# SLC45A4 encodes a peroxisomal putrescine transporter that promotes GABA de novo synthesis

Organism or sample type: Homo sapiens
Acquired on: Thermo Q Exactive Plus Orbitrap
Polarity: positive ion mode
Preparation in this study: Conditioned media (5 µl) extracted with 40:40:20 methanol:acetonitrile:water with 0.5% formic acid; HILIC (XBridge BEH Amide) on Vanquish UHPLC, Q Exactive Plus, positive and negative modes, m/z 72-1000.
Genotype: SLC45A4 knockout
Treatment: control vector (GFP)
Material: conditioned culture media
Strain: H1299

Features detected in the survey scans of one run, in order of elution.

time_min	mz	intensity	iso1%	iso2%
2.14	206.078	1.3e5	-	-
2.14	580.910	5.6e4	-	-
2.14	478.859	5.1e4	-	-
2.14	512.895	4.3e4	-	-
2.15	184.057	6.7e4	-	-
2.15	167.049	1.3e5	-	-
2.15	573.912	5.0e4	-	-
2.16	93.022	4.1e4	-	-
2.18	210.019	5.0e4	-	-
2.18	139.018	4.6e4	-	-
2.18	588.959	1.7e5	-	-
2.18	225.072	1.0e5	-	-
2.18	233.079	7.3e4	-	-
2.18	536.886	5.6e4	-	-
2.18	577.914	5.0e4	-	-
2.19	595.935	1.6e5	-	-
2.19	610.932	6.9e4	-	-
2.19	595.913	5.7e4	-	-
2.19	567.942	5.5e4	-	-
2.19	127.123	5.1e4	-	-
2.19	250.058	4.4e4	-	-
2.19	574.913	4.2e4	-	-
2.19	180.979	7.1e4	-	-
2.20	182.032	2.2e5	-	-
2.20	258.030	5.6e4	-	-
2.22	223.058	4.7e4	-	-
2.22	584.357	2.4e5	56	-
2.22	628.885	1.5e5	-	-
2.22	607.373	6.8e4	-	-
2.22	496.806	5.8e4	-	-
2.23	651.399	5.3e4	-	-
2.23	256.024	5.0e4	-	-
2.24	562.344	2.3e5	58	-
2.24	540.833	9.3e4	-	-
2.24	496.304	1.1e5	-	-
2.24	518.819	7.0e4	-	-
2.24	673.412	4.7e4	-	-
2.27	606.370	2.2e5	61	-
2.27	628.383	2.1e5	27	-
2.27	650.396	1.8e5	75	-
2.27	672.409	1.5e5	67	-
2.27	694.422	1.2e5	-	-
2.27	716.937	6.3e4	-	-
2.28	430.265	4.2e4	-	-
2.29	540.331	1.8e5	-	-
2.29	716.435	7.7e4	-	-
2.29	694.924	7.3e4	49	-
2.29	518.318	1.6e5	-	-
2.31	452.278	5.4e4	-	-
2.31	738.448	5.4e4	82	-
2.32	474.292	8.1e4	-	-
2.32	248.170	6.7e4	-	-
2.32	580.910	5.8e4	-	-
2.32	134.060	5.3e4	-	-
2.32	573.912	4.4e4	-	-
2.32	167.093	1.6e5	-	-
2.33	133.983	1.1e5	-	-
2.34	242.053	5.1e4	-	-
2.37	206.028	4.5e4	-	-
2.37	304.285	4.8e4	-	-
2.37	577.914	4.5e4	-	-
2.37	393.298	4.4e4	-	-
2.37	512.896	4.1e4	-	-
2.40	284.126	4.6e4	-	-
2.41	478.859	4.6e4	-	-
2.42	166.055	5.7e4	-	-
2.46	574.913	5.5e4	-	-
2.46	205.994	4.9e4	-	-
2.46	504.338	4.3e4	-	-
2.46	268.212	4.2e4	-	-
2.47	140.068	5.2e4	-	-
2.49	203.934	5.6e4	-	-
2.51	167.082	6.0e4	-	-
2.51	197.122	4.2e4	-	-
2.52	150.055	1.5e5	-	-
2.52	369.223	4.4e4	-	-
2.56	338.108	4.1e4	-	-
2.56	392.288	4.1e4	-	-
2.58	286.126	4.5e4	-	-
2.58	222.170	4.2e4	-	-
2.58	577.872	4.1e4	-	-
2.61	242.100	4.2e4	-	-
2.61	262.982	5.0e4	-	-
2.63	368.265	4.4e4	-	-
2.67	588.959	2.3e5	-	-
2.67	615.941	1.3e5	-	-
2.67	610.932	1.1e5	-	-
2.67	540.890	7.3e4	-	-
2.67	478.860	6.2e4	-	-
2.67	250.058	4.3e4	-	-
2.67	460.312	4.1e4	-	-
2.67	556.886	4.1e4	-	-
2.67	593.906	5.3e4	-	-
2.69	399.178	4.7e4	-	-
2.74	619.882	2.3e5	-	-
2.74	598.915	1.2e5	-	-
2.74	610.932	1.1e5	-	-
2.74	612.941	9.1e4	-	-
2.74	574.912	7.8e4	-	-
2.74	591.938	7.6e4	-	-
2.74	536.886	7.5e4	-	-
2.74	573.912	6.7e4	-	-
2.74	567.942	6.4e4	-	-
2.74	668.822	6.4e4	-	-
2.74	595.913	5.7e4	-	-
2.74	593.938	5.7e4	-	-
2.74	577.872	5.5e4	-	-
2.74	586.964	4.8e4	-	-
2.74	495.869	4.7e4	-	-
2.74	512.896	4.6e4	-	-
2.74	589.962	4.5e4	-	-
2.74	218.034	4.1e4	-	-
2.75	162.907	1.2e5	-	-
2.75	166.073	4.7e4	-	-
2.77	159.028	7.1e4	-	-
2.79	573.912	4.2e4	-	-
2.82	540.890	6.7e4	-	-
2.82	512.896	5.2e4	-	-
2.82	577.872	5.2e4	-	-
2.82	495.869	4.6e4	-	-
2.82	589.962	4.5e4	-	-
2.83	114.067	2.4e5	-	-
2.85	73.029	4.1e4	-	-
2.85	474.292	4.5e4	-	-
2.86	528.181	5.6e4	-	-
2.86	158.013	5.2e4	-	-
2.89	202.001	1.1e5	-	-
2.89	539.883	9.5e4	-	-
2.89	595.913	6.4e4	-	-
2.89	610.932	7.3e4	-	-
2.90	159.970	7.8e4	-	-
2.94	242.023	6.2e4	-	-
2.95	227.992	8.9e4	-	-
2.96	201.997	5.9e4	-	-
2.96	564.360	4.4e4	-	-
2.99	157.974	1.9e5	-	-
2.99	119.086	4.3e4	-	-
3.00	239.978	8.9e4	-	-
3.00	280.954	6.2e4	-	-
3.00	199.999	5.1e4	-	-
3.00	183.010	4.5e4	-	-
3.00	595.935	2.0e5	25	-
3.00	619.882	1.8e5	24	-
3.00	240.028	1.6e5	-	-
3.00	550.915	1.1e5	-	-
3.00	610.932	1.0e5	-	-
3.00	612.941	9.1e4	-	-
3.00	536.886	6.7e4	-	-
3.00	591.938	5.9e4	-	-
3.00	512.896	4.8e4	-	-
3.01	216.028	7.7e4	-	-
3.04	176.997	1.5e5	-	-
3.04	166.055	4.5e4	-	-
3.07	573.911	4.8e4	-	-
3.07	593.939	4.5e4	-	-
3.08	342.239	4.4e4	-	-
3.09	211.137	4.3e4	-	-
3.10	201.073	8.1e4	-	-
3.10	297.936	4.8e4	-	-
3.10	322.213	4.7e4	-	-
3.10	233.005	4.2e4	-	-
3.11	214.943	9.0e4	-	-
3.11	187.058	4.4e4	-	-
3.11	80.949	1.7e5	-	-
3.11	216.940	6.2e4	-	-
3.11	173.916	4.4e4	-	-
3.12	211.984	6.1e4	-	-
3.12	168.961	5.9e4	-	-
3.12	246.170	4.3e4	-	-
3.12	198.185	4.1e4	-	-
3.13	198.011	1.9e5	-	-
3.13	153.091	5.5e4	-	-
3.13	209.129	4.2e4	-	-
3.13	156.984	1.4e5	-	-
3.13	243.064	4.9e4	-	-
3.13	591.938	4.4e4	-	-
3.13	269.090	4.3e4	-	-
3.14	139.062	1.0e5	-	-
3.14	172.097	4.6e4	-	-
3.14	220.118	4.1e4	-	-
3.14	241.095	8.7e4	-	-
3.14	158.056	8.6e4	-	-
3.14	716.025	8.4e4	-	-
3.14	720.019	7.2e4	-	-
3.14	115.062	6.6e4	-	-
3.14	130.061	5.2e4	-	-
3.14	228.196	4.2e4	-	-
3.15	156.102	4.5e4	-	-
3.15	714.028	4.4e4	-	-
3.16	184.035	5.3e4	-	-
3.16	158.981	4.4e4	-	-
3.17	141.041	2.1e5	-	-
3.18	150.113	1.4e5	-	-
3.21	710.071	5.8e4	-	-
3.21	874.074	4.2e4	-	-
3.22	177.044	4.5e4	-	-
3.23	716.062	7.8e4	-	-
3.24	591.938	4.5e4	-	-
3.25	499.057	4.7e4	-	-
3.25	179.041	4.5e4	-	-
